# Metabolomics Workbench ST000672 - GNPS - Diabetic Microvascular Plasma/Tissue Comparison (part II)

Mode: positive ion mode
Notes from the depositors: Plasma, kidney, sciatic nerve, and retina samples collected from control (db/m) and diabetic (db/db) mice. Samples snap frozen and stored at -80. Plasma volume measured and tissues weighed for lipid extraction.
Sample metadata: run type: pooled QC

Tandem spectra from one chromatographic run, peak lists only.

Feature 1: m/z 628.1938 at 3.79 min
peak_mz <- c(73.0490, 207.0326, 223.0644, 241.0762, 267.0005, 281.0526, 297.0837, 341.0187, 355.0720, 371.1029, 388.9682, 404.9632, 429.0916, 445.1226, 446.9718, 460.9549, 462.9522, 551.1078, 593.1604, 611.1721, 628.1951)
I <- c(3, 9, 25, 3, 24, 23, 8, 21, 98, 100, 5, 5, 17, 26, 10, 6, 2, 2, 9, 6, 67)

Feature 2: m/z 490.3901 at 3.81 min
peak_mz <- c(55.0575, 83.0872, 100.1134, 149.0233, 252.9471, 267.0035, 268.9791, 286.9901, 301.0419, 305.0038, 311.0254, 312.9837, 329.0380, 371.0803, 391.2870, 413.1303, 473.1784, 473.1969, 490.3898)
I <- c(2, 7, 64, 2, 2, 2, 60, 21, 2, 1, 5, 1, 7, 6, 5, 13, 5, 3, 100)

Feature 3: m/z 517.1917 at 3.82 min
peak_mz <- c(312.9859, 313.0140, 314.9958, 323.2267, 326.9681, 327.9627, 328.9884, 333.0226, 386.9784, 397.2655, 413.2733, 455.2262, 457.2860, 458.2802, 461.1295, 487.0523, 517.1871)
I <- c(19, 5, 5, 48, 54, 4, 5, 3, 5, 11, 2, 9, 100, 4, 2, 2, 2)

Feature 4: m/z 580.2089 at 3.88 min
peak_mz <- c(194.9921, 249.0810, 298.9364, 307.1170, 312.9501, 326.9666, 328.9676, 370.9397, 372.9923, 384.9608, 386.9707, 400.9839, 401.0115, 415.0024, 417.0150, 419.0281, 433.0503, 443.0670, 461.0805, 503.1276, 563.1884, 580.2164)
I <- c(2, 3, 4, 4, 16, 22, 7, 9, 33, 2, 100, 21, 8, 5, 3, 3, 2, 31, 9, 32, 4, 13)

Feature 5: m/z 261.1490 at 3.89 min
peak_mz <- c(54.9866, 71.9549, 98.9782, 99.9766, 99.9855, 140.0016, 140.0091, 140.9588, 140.9978, 141.0090, 141.0392, 158.9943, 159.0298, 160.0364, 201.0580, 201.0722, 220.0939)
I <- c(7, 6, 100, 30, 12, 25, 6, 6, 16, 31, 6, 23, 22, 27, 24, 7, 4)

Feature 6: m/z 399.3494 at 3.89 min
peak_mz <- c(55.0645, 57.0781, 59.0641, 83.1002, 88.1160, 102.1270, 129.0531, 174.9349, 199.0760, 225.0855, 252.9587, 256.9770, 266.9973, 268.9824, 299.1648, 312.1531, 326.9634, 326.9778, 338.9730, 354.3529, 399.3444)
I <- c(8, 10, 12, 2, 7, 5, 3, 13, 56, 19, 8, 8, 19, 12, 81, 13, 73, 14, 100, 19, 10)

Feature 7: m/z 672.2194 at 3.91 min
peak_mz <- c(59.0630, 60.0658, 268.9753, 281.0499, 355.0703, 371.0932, 446.9300, 446.9695, 446.9871, 448.9808, 460.9482, 460.9668, 490.9893, 518.9916, 520.9368, 520.9601, 534.9665, 535.0430, 536.9471, 589.0848, 610.1248, 672.2188)
I <- c(11, 2, 3, 2, 2, 1, 2, 5, 2, 3, 10, 7, 2, 5, 2, 10, 2, 3, 3, 3, 2, 100)

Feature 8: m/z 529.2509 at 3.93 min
peak_mz <- c(111.1193, 139.1180, 252.9470, 252.9816, 254.9761, 268.9802, 270.9939, 271.0161, 289.0063, 289.0265, 313.0391, 317.9800, 326.9731, 327.0492, 331.0514, 345.0816, 386.9568, 401.0808, 425.0044, 459.2065, 468.9972, 529.2522)
I <- c(10, 2, 5, 14, 3, 100, 69, 3, 42, 4, 13, 3, 11, 5, 36, 2, 5, 4, 2, 2, 4, 18)

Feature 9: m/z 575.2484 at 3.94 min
peak_mz <- c(59.0649, 268.9785, 269.9782, 287.9912, 326.9650, 328.9745, 330.0395, 371.0878, 372.0725, 386.9693, 391.0531, 413.2618, 441.1097, 442.1166, 449.9607, 452.9688, 460.9534, 495.9966, 514.9961, 515.0970, 515.1958, 575.2532)
I <- c(21, 25, 51, 8, 59, 12, 6, 7, 7, 11, 10, 15, 8, 15, 9, 10, 6, 35, 6, 13, 10, 100)

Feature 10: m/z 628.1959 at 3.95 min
peak_mz <- c(73.0484, 207.0320, 223.0635, 241.0736, 266.9990, 281.0511, 297.0822, 341.0183, 355.0703, 371.1015, 389.1111, 429.0894, 445.1191, 446.9702, 460.9526, 491.0347, 506.9757, 520.9552, 551.0901, 593.1556, 611.1646, 628.1924)
I <- c(3, 8, 24, 3, 23, 23, 8, 19, 95, 100, 2, 16, 30, 31, 12, 5, 3, 2, 3, 9, 7, 74)

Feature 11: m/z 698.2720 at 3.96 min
peak_mz <- c(59.0612, 88.1130, 281.0522, 388.9646, 400.9734, 402.9726, 460.9200, 460.9574, 475.0196, 638.1735, 638.2662, 638.3248)
I <- c(3, 100, 3, 14, 7, 33, 8, 54, 16, 18, 23, 55)

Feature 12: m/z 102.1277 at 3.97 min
peak_mz <- c(53.0063, 58.0694, 60.0478, 60.0844, 74.0977, 102.1299)
I <- c(1, 2, 38, 32, 1, 100)

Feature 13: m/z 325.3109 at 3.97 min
peak_mz <- c(58.0686, 69.0667, 88.1133, 137.0391, 199.1445, 208.1672, 223.1088, 224.1166, 224.1722, 238.1611, 239.1449, 242.1522, 265.1224, 308.1710)
I <- c(4, 7, 100, 26, 23, 45, 4, 31, 16, 13, 8, 13, 22, 5)

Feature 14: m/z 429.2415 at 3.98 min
peak_mz <- c(73.0442, 73.0526, 88.1120, 89.1113, 89.1180, 254.9627, 268.9720, 269.9729, 269.9926, 272.1607, 308.9197, 341.0189, 429.2388)
I <- c(1, 1, 4, 1, 1, 4, 2, 2, 3, 1, 4, 4, 100)

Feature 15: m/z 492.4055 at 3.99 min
peak_mz <- c(60.0846, 100.1140, 101.1137, 102.1284, 251.0462, 307.1087, 327.0000, 327.9665, 341.0145, 363.1756, 373.0805, 415.1155, 419.2381, 475.2967, 492.4038)
I <- c(3, 3, 2, 100, 3, 2, 5, 3, 13, 7, 4, 2, 5, 5, 54)

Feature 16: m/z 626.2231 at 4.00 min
peak_mz <- c(355.0742, 386.9391, 386.9663, 387.9725, 388.9676, 388.9922, 402.9588, 402.9806, 404.9746, 417.0174, 433.0135, 446.9672, 460.9516, 465.0384, 475.0076, 489.0385, 489.0634, 489.0947, 503.0804, 520.9560, 549.1526, 609.1917)
I <- c(9, 24, 100, 10, 54, 12, 42, 29, 16, 9, 15, 33, 57, 9, 9, 12, 19, 9, 9, 10, 24, 33)

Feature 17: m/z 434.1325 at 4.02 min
peak_mz <- c(296.9225, 310.9610, 312.9870, 315.0068, 325.3131, 326.9663, 328.9865, 357.0492, 375.0521, 387.9666, 399.3364, 399.3528, 417.1062, 417.3532, 434.1351)
I <- c(3, 3, 91, 9, 2, 100, 10, 10, 8, 8, 2, 4, 17, 4, 22)

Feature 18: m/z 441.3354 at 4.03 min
peak_mz <- c(73.0459, 88.1136, 100.1114, 172.9437, 232.9970, 261.0212, 268.9805, 276.9896, 304.2924, 310.9666, 312.9818, 314.9911, 318.9815, 321.2163, 326.9644, 328.9920, 363.2220, 369.0474, 381.1278, 383.3090, 383.3326, 441.3349)
I <- c(2, 7, 2, 3, 3, 2, 17, 3, 13, 9, 44, 4, 2, 5, 10, 4, 3, 3, 8, 6, 2, 100)

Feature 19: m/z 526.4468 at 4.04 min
peak_mz <- c(88.1129, 89.0658, 312.9559, 312.9731, 314.9384, 314.9793, 326.9713, 327.2103, 327.9644, 328.9576, 328.9728, 372.9842, 374.9860, 386.9626, 403.0172, 413.2678, 447.0392, 449.0563, 449.1155, 473.4308, 509.3841, 526.4461)
I <- c(33, 7, 7, 8, 9, 12, 17, 8, 11, 12, 11, 44, 14, 7, 9, 7, 11, 18, 10, 8, 8, 100)

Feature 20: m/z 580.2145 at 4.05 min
peak_mz <- c(184.0728, 298.9343, 312.9513, 326.9651, 328.9682, 370.9320, 372.9905, 375.0073, 384.9604, 386.9709, 388.9734, 400.9890, 401.0246, 414.9991, 419.0301, 435.0650, 461.0809, 503.1277, 545.1695, 562.3935, 563.1932, 580.2126)
I <- c(6, 9, 25, 32, 3, 7, 98, 15, 3, 100, 3, 13, 5, 5, 3, 24, 3, 5, 8, 3, 11, 19)

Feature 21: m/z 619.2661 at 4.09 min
peak_mz <- c(228.2691, 326.9671, 328.9829, 344.9796, 346.9968, 371.0314, 386.9780, 387.9662, 389.0374, 402.9579, 431.0869, 461.9648, 491.1420, 559.1151, 559.2094, 619.2715)
I <- c(2, 100, 23, 15, 14, 11, 4, 2, 12, 3, 13, 2, 9, 3, 5, 26)

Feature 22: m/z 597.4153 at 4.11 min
peak_mz <- c(386.9702, 387.9710, 388.9820, 389.9619, 389.9916, 401.9952, 402.9670, 403.9671, 407.9954, 415.0082, 416.0054, 432.0336, 447.9657, 449.0587, 450.0455, 460.0732, 469.0955, 492.0861, 520.1219, 580.1859, 595.5020, 597.4138)
I <- c(10, 29, 2, 1, 2, 3, 2, 5, 1, 2, 6, 2, 2, 2, 4, 1, 1, 2, 5, 1, 2, 100)

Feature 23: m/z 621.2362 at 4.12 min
peak_mz <- c(59.0619, 326.9659, 327.9657, 328.9671, 345.9805, 373.0127, 386.9602, 386.9797, 391.0311, 413.2704, 433.0879, 460.9385, 460.9821, 526.2113, 526.2404, 543.9306, 561.1941, 561.2776, 586.4297, 586.4588, 604.4567, 621.2416)
I <- c(13, 11, 24, 29, 6, 8, 10, 5, 5, 9, 5, 12, 10, 4, 4, 7, 4, 5, 6, 5, 39, 100)

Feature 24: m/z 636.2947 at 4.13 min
peak_mz <- c(312.9508, 312.9854, 326.9660, 328.9890, 344.9788, 346.9933, 364.9998, 375.0367, 386.9679, 389.0470, 402.9699, 407.0537, 417.0793, 427.2037, 431.0257, 431.0821, 449.1002, 491.1502, 517.1094, 576.3157, 619.2952)
I <- c(3, 3, 82, 13, 6, 26, 9, 3, 14, 11, 4, 9, 2, 4, 3, 5, 10, 27, 3, 2, 100)

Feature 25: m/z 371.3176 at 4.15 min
peak_mz <- c(59.0632, 71.0849, 83.0541, 101.0584, 111.0419, 129.0568, 147.0635, 173.1320, 241.1818, 241.1927, 252.9830, 254.9677, 267.0096, 270.2030, 284.1611, 326.9643, 353.0395, 355.0764, 371.3203)
I <- c(28, 11, 6, 20, 16, 68, 26, 7, 8, 6, 20, 7, 5, 2, 21, 3, 3, 8, 100)

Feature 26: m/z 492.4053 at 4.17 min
peak_mz <- c(60.0824, 100.1132, 101.1130, 102.1285, 252.9816, 307.1103, 326.9671, 328.9834, 331.0024, 363.1738, 386.9732, 419.2327, 475.1407, 475.2956, 492.4063)
I <- c(2, 3, 4, 100, 2, 2, 38, 3, 2, 4, 3, 4, 4, 4, 53)

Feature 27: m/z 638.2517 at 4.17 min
peak_mz <- c(326.9732, 328.9667, 370.9358, 372.9577, 386.9693, 400.9952, 402.9552, 431.0406, 449.0261, 457.0411, 459.0623, 501.1099, 519.1095, 559.3769, 561.1423, 561.1717, 597.4089, 597.4339, 621.2850, 621.3151, 638.2579)
I <- c(3, 9, 9, 3, 100, 4, 6, 2, 2, 5, 5, 32, 3, 3, 4, 20, 6, 6, 7, 6, 14)

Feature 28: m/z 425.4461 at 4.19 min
peak_mz <- c(88.1134, 89.0576, 100.1139, 102.1295, 133.0841, 177.1066, 211.1416, 239.0812, 239.1491, 240.1471, 240.1553, 241.1677, 245.1535, 312.9885, 338.3443, 365.3293, 382.3558, 407.2078, 407.3431, 408.2880, 408.3435, 425.4473)
I <- c(100, 10, 5, 7, 4, 4, 4, 4, 20, 4, 14, 4, 5, 4, 8, 51, 4, 4, 6, 4, 31, 62)

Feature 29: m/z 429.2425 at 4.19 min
peak_mz <- c(59.0643, 88.1131, 101.1122, 102.1223, 133.0882, 147.0597, 252.9901, 268.9725, 269.9852, 298.9406, 309.0470, 311.0240, 312.9503, 326.9608, 327.0610, 340.9928, 341.0181, 368.0349, 369.0238, 372.9903, 383.3360, 429.2414)
I <- c(2, 2, 3, 2, 1, 1, 1, 2, 1, 1, 5, 2, 4, 6, 2, 1, 7, 1, 3, 4, 3, 100)

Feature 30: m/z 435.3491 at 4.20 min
peak_mz <- c(59.0643, 88.1146, 100.1145, 271.0147, 298.9281, 298.9481, 312.9523, 313.9932, 325.9789, 326.9716, 327.9666, 328.9683, 348.3260, 352.2015, 370.9366, 372.9880, 374.9992, 386.9662, 386.9817, 388.9627, 418.1230, 435.3432)
I <- c(2, 4, 2, 1, 4, 3, 11, 4, 2, 17, 2, 8, 2, 5, 10, 12, 3, 17, 5, 2, 1, 100)

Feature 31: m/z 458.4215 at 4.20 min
peak_mz <- c(88.0768, 88.1131, 102.1273, 155.0314, 173.0431, 254.9623, 266.9937, 268.9796, 286.1692, 286.9925, 312.9773, 312.9948, 324.2357, 331.0519, 357.2451, 373.1021, 397.2937, 398.2963, 398.3314, 441.1523, 441.3005, 458.4182)
I <- c(2, 85, 2, 6, 10, 5, 3, 37, 19, 12, 6, 3, 12, 12, 5, 6, 15, 100, 5, 7, 3, 74)

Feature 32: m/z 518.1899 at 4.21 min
peak_mz <- c(109.0996, 111.1166, 268.9781, 312.9879, 326.9620, 326.9840, 327.0038, 328.9821, 330.9915, 369.0482, 385.0427, 385.0909, 413.1148, 415.0305, 417.0760, 441.1127, 457.8960, 458.2759, 483.3458, 483.4048, 501.1948, 518.1943)
I <- c(9, 5, 29, 85, 100, 23, 7, 13, 5, 6, 16, 6, 8, 7, 19, 8, 5, 11, 7, 4, 7, 24)

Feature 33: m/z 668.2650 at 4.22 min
peak_mz <- c(88.1133, 386.9237, 386.9683, 388.9771, 400.9806, 402.9666, 404.9588, 404.9754, 405.0205, 420.9735, 422.9946, 447.0205, 460.9484, 465.0464, 476.0227, 489.0802, 507.0852, 549.1379, 591.1750, 608.1702, 651.2347, 668.2578)
I <- c(12, 5, 84, 7, 8, 100, 6, 11, 5, 7, 6, 22, 17, 8, 4, 20, 15, 11, 7, 4, 5, 44)

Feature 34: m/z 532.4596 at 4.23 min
peak_mz <- c(111.1183, 174.1476, 199.1278, 201.1136, 245.1393, 268.9793, 307.3167, 312.9870, 313.9889, 326.9413, 326.9668, 327.9686, 343.0452, 351.2617, 352.2665, 472.2569, 497.3904, 514.4578, 515.3541, 515.4263, 515.4431, 532.4561)
I <- c(5, 5, 3, 13, 16, 3, 3, 7, 5, 3, 13, 12, 3, 4, 9, 3, 3, 3, 9, 4, 3, 100)

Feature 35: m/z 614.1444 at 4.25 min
peak_mz <- c(223.0626, 281.0508, 326.9682, 341.0205, 357.0553, 372.9510, 386.9703, 400.9825, 415.0386, 432.9954, 435.0068, 446.9786, 460.9463, 462.9490, 475.0099, 489.0511, 505.0852, 535.0070, 563.0812, 579.1038, 597.1123, 614.1440)
I <- c(13, 24, 21, 20, 14, 29, 78, 28, 35, 49, 14, 26, 42, 15, 42, 27, 14, 27, 35, 64, 32, 100)

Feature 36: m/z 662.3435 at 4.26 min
peak_mz <- c(88.1128, 100.1148, 326.9575, 326.9707, 328.9628, 372.9636, 386.9702, 432.9939, 446.9801, 462.9351, 492.9884, 493.0133, 510.9635, 520.9456, 522.9799, 524.9473, 524.9846, 536.9831, 583.0229, 584.9905, 602.4097, 662.3372)
I <- c(40, 7, 7, 12, 8, 6, 23, 9, 15, 7, 9, 13, 9, 8, 5, 18, 6, 8, 11, 8, 6, 100)

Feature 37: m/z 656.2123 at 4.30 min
peak_mz <- c(252.9884, 355.0751, 386.9716, 401.0040, 402.9680, 432.9240, 432.9913, 444.9648, 446.9706, 448.9654, 460.9540, 462.9491, 475.0037, 506.9799, 511.0426, 519.0686, 520.9495, 577.0587, 579.0845, 579.1247, 639.1793, 656.2178)
I <- c(11, 8, 23, 8, 15, 12, 25, 8, 100, 20, 95, 22, 32, 21, 9, 24, 8, 9, 18, 25, 26, 78)

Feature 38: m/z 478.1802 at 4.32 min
peak_mz <- c(73.0479, 88.1138, 190.9986, 207.0313, 221.0847, 223.0632, 248.9911, 250.9675, 265.0193, 266.9983, 281.0507, 297.0818, 355.0710, 371.1011, 461.1523, 478.1784)
I <- c(4, 91, 2, 28, 22, 24, 2, 3, 7, 34, 82, 34, 80, 100, 4, 33)

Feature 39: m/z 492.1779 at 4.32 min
peak_mz <- c(102.1288, 312.9879, 326.9669, 328.9826, 330.9964, 363.1650, 373.0445, 391.0545, 415.0964, 475.1388, 475.1579, 475.3024, 492.1734)
I <- c(23, 11, 100, 8, 6, 2, 8, 2, 6, 2, 5, 2, 16)

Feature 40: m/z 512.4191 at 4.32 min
peak_mz <- c(89.0545, 89.0620, 133.0923, 177.1091, 221.1447, 283.1758, 326.1724, 327.2030, 372.9559, 372.9777, 392.2507, 495.2604, 495.4011, 512.4137)
I <- c(2, 4, 3, 16, 3, 7, 6, 83, 2, 2, 9, 6, 11, 100)

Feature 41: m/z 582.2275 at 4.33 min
peak_mz <- c(298.9349, 312.9886, 326.9648, 328.9688, 328.9846, 331.0028, 372.9881, 373.0339, 375.0007, 386.9679, 388.9689, 400.9839, 401.0208, 403.0391, 415.0314, 445.0851, 460.9598, 461.0293, 505.0910, 505.1407, 521.9551, 582.2191)
I <- c(8, 15, 100, 8, 8, 7, 18, 7, 7, 84, 14, 74, 76, 19, 14, 23, 11, 18, 18, 29, 11, 37)

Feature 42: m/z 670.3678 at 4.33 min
peak_mz <- c(88.1159, 281.1286, 283.1090, 326.9631, 386.9714, 391.1057, 446.9742, 447.1688, 448.9786, 460.9516, 462.9289, 491.0324, 504.9995, 520.9483, 541.2307, 551.1024, 579.0825, 597.2512, 597.3098, 653.3353, 653.3845, 670.3723)
I <- c(3, 3, 5, 4, 6, 6, 49, 31, 8, 21, 2, 9, 3, 3, 3, 5, 3, 3, 6, 100, 6, 9)

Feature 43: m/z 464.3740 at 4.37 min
peak_mz <- c(55.0556, 73.0482, 74.0985, 88.1141, 102.1288, 256.9733, 268.9901, 272.9969, 335.2576, 341.0323, 355.0673, 355.0876, 381.2184, 400.9958, 423.3269, 429.2425, 447.1145, 447.1342, 464.3718)
I <- c(1, 3, 37, 6, 3, 5, 3, 2, 2, 2, 9, 6, 8, 4, 4, 12, 8, 4, 100)

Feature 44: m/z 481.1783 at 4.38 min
peak_mz <- c(207.0343, 208.0314, 209.0307, 223.0735, 225.0707, 267.9969, 268.9969, 270.0011, 281.0533, 282.0536, 283.0493, 284.0490, 298.0829, 299.0821, 300.0793, 356.0717, 357.0670, 358.0674, 372.1020, 373.1017, 374.1005, 481.1796)
I <- c(8, 9, 10, 12, 7, 8, 13, 10, 11, 18, 30, 31, 7, 11, 12, 11, 26, 52, 18, 27, 100, 44)

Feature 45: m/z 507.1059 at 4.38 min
peak_mz <- c(73.0470, 88.1140, 271.9811, 288.9831, 289.9857, 386.9233, 386.9573, 386.9796, 402.9951, 424.1913, 430.1510, 432.9144, 446.9335, 446.9670, 460.9440, 460.9615)
I <- c(3, 18, 5, 10, 5, 18, 32, 18, 18, 18, 6, 12, 100, 85, 69, 19)

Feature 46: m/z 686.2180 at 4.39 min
peak_mz <- c(252.9785, 254.9948, 268.9804, 270.9936, 326.9673, 355.0840, 402.9455, 446.9726, 460.9486, 462.9789, 464.9870, 506.9344, 506.9771, 507.0319, 520.9538, 536.9540, 549.0772, 563.0190, 567.0204, 567.0483, 609.1385, 686.2177)
I <- c(6, 3, 8, 7, 3, 2, 6, 70, 100, 3, 9, 4, 20, 14, 71, 4, 10, 3, 3, 4, 11, 33)

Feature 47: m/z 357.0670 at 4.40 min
peak_mz <- c(73.0475, 75.0443, 209.0132, 252.9638, 266.9995, 267.9930, 268.9977, 281.0569, 296.9565, 312.9526, 326.9713, 339.3417, 339.3547, 340.3397, 341.0286, 357.0666)
I <- c(6, 5, 3, 15, 15, 6, 31, 1, 3, 7, 7, 1, 2, 7, 12, 100)

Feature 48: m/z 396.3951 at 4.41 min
peak_mz <- c(59.0636, 88.1132, 338.3473, 354.2079, 396.3964)
I <- c(91, 13, 7, 6, 100)

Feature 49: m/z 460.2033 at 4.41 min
peak_mz <- c(71.0873, 221.0775, 252.9501, 252.9800, 268.1460, 268.9789, 270.9904, 271.0052, 286.9856, 289.0083, 311.0280, 312.9726, 326.9687, 327.9699, 341.0807, 355.0844, 359.0900, 383.1125, 383.1312, 443.1735, 460.2029)
I <- c(6, 10, 7, 12, 4, 100, 32, 7, 5, 5, 8, 8, 4, 4, 4, 28, 16, 20, 22, 57, 44)

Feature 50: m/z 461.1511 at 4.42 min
peak_mz <- c(149.0494, 223.0591, 266.9942, 268.9749, 269.9741, 270.9913, 271.9853, 281.0403, 297.0783, 326.9621, 355.0705, 371.0808, 371.1025, 384.1222, 384.1356, 386.9665, 400.9818, 402.1245, 425.3201, 443.3513, 444.1779, 461.1458)
I <- c(12, 11, 42, 13, 93, 11, 34, 10, 51, 61, 57, 11, 63, 19, 11, 100, 31, 15, 32, 51, 20, 12)

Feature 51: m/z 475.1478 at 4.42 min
peak_mz <- c(251.0394, 310.8811, 312.9840, 326.9672, 328.9792, 328.9914, 363.1640, 370.9408, 391.0461, 415.0859, 433.1055, 475.1519)
I <- c(4, 5, 16, 100, 20, 10, 3, 7, 4, 5, 3, 10)

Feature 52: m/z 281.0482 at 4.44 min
peak_mz <- c(73.0488, 98.9752, 100.9715, 152.9127, 157.0515, 160.0345, 161.0037, 176.9850, 179.0052, 190.9966, 191.0083, 192.9784, 203.0051, 203.0484, 205.0204, 207.0324, 221.0871, 239.1515, 248.9898, 252.9475, 252.9885, 265.0193)
I <- c(5, 4, 6, 3, 2, 3, 3, 4, 9, 2, 6, 7, 7, 2, 17, 8, 6, 5, 100, 3, 5, 98)

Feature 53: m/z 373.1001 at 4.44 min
peak_mz <- c(59.0326, 73.0476, 73.0559, 75.0483, 88.1123, 252.9520, 252.9653, 266.9943, 267.0126, 267.9990, 268.9926, 271.0012, 283.0476, 298.9370, 312.9542, 313.0402, 326.9611, 326.9733, 356.0767, 356.1979, 357.0696, 373.1010)
I <- c(3, 12, 2, 11, 6, 10, 23, 7, 10, 5, 86, 4, 6, 37, 80, 4, 14, 20, 9, 2, 100, 34)

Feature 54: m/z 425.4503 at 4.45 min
peak_mz <- c(88.0772, 88.1136, 239.1498, 338.2474, 351.2557, 425.4456)
I <- c(9, 100, 2, 4, 5, 20)

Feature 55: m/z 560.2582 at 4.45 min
peak_mz <- c(100.1145, 111.1150, 268.9673, 270.9710, 289.0020, 313.9886, 326.9652, 387.9391, 387.9710, 426.2660, 500.1053, 560.2664)
I <- c(13, 2, 6, 12, 31, 3, 10, 7, 3, 11, 37, 100)

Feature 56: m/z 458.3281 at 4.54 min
peak_mz <- c(181.0648, 199.0758, 213.0967, 241.0860, 252.9790, 255.1389, 268.9797, 270.9944, 273.1141, 286.9851, 289.0081, 297.1508, 329.1761, 331.0565, 353.2109, 385.2400, 398.2954, 441.3037, 441.3908, 458.3295)
I <- c(4, 49, 2, 76, 2, 11, 13, 2, 49, 3, 4, 41, 61, 3, 23, 100, 11, 18, 3, 66)

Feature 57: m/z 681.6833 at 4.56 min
peak_mz <- c(59.0632, 223.0507, 271.2075, 279.1166, 335.1793, 344.3507, 509.1853, 565.2507, 621.3112, 622.3143, 664.4610, 681.6931)
I <- c(3, 3, 3, 2, 4, 21, 21, 16, 100, 6, 5, 5)

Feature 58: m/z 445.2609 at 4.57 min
peak_mz <- c(129.0564, 164.9870, 179.0029, 194.9967, 241.0834, 247.0651, 261.0797, 326.9725, 329.1703, 341.0239, 374.9932, 384.9506, 385.2380, 427.2543)
I <- c(3, 7, 14, 4, 4, 5, 5, 12, 7, 15, 4, 4, 9, 100)

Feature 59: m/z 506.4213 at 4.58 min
peak_mz <- c(88.1138, 178.9939, 179.0063, 207.0322, 239.0164, 249.0832, 252.9836, 267.0403, 268.9739, 270.9817, 277.1150, 279.1201, 326.9636, 327.0051, 339.1332, 341.0202, 343.0443, 345.0536, 363.0754, 471.2263, 489.1605, 506.4287)
I <- c(54, 14, 51, 54, 17, 100, 30, 23, 43, 29, 26, 17, 85, 70, 20, 72, 51, 24, 31, 14, 34, 20)

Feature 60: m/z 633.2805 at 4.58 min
peak_mz <- c(268.9954, 326.9677, 328.9831, 344.9774, 346.9922, 365.0119, 371.0408, 373.9899, 386.9754, 389.0385, 445.0511, 445.1017, 446.9672, 447.9486, 447.9709, 449.0870, 449.1040, 521.9723, 523.9739, 553.9965, 616.2452, 633.2814)
I <- c(3, 100, 22, 10, 20, 4, 9, 14, 4, 14, 3, 3, 9, 6, 4, 9, 9, 6, 9, 7, 4, 13)

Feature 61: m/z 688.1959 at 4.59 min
peak_mz <- c(223.0646, 267.0008, 281.0524, 341.0181, 355.0715, 371.1020, 429.0897, 432.9226, 445.1234, 446.9419, 448.9672, 460.9504, 462.9556, 506.9795, 508.9844, 520.9564, 522.9592, 551.0513, 611.1068, 628.3145, 651.1566, 688.1971)
I <- c(12, 13, 16, 27, 63, 21, 55, 6, 14, 14, 5, 21, 8, 29, 7, 28, 5, 6, 5, 12, 12, 100)

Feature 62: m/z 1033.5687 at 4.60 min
peak_mz <- c(413.2681, 643.2960, 1033.5701)
I <- c(47, 85, 100)

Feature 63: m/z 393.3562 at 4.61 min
peak_mz <- c(57.0736, 71.0878, 99.0673, 113.1334, 122.0325, 149.0236, 150.0274, 151.0291, 167.0339, 168.0383, 169.0374, 251.1504, 262.1593, 279.1641, 280.1644, 281.1733, 319.3157, 375.3452, 393.3550)
I <- c(1, 1, 1, 1, 1, 30, 28, 19, 3, 5, 3, 1, 1, 1, 1, 2, 2, 2, 100)
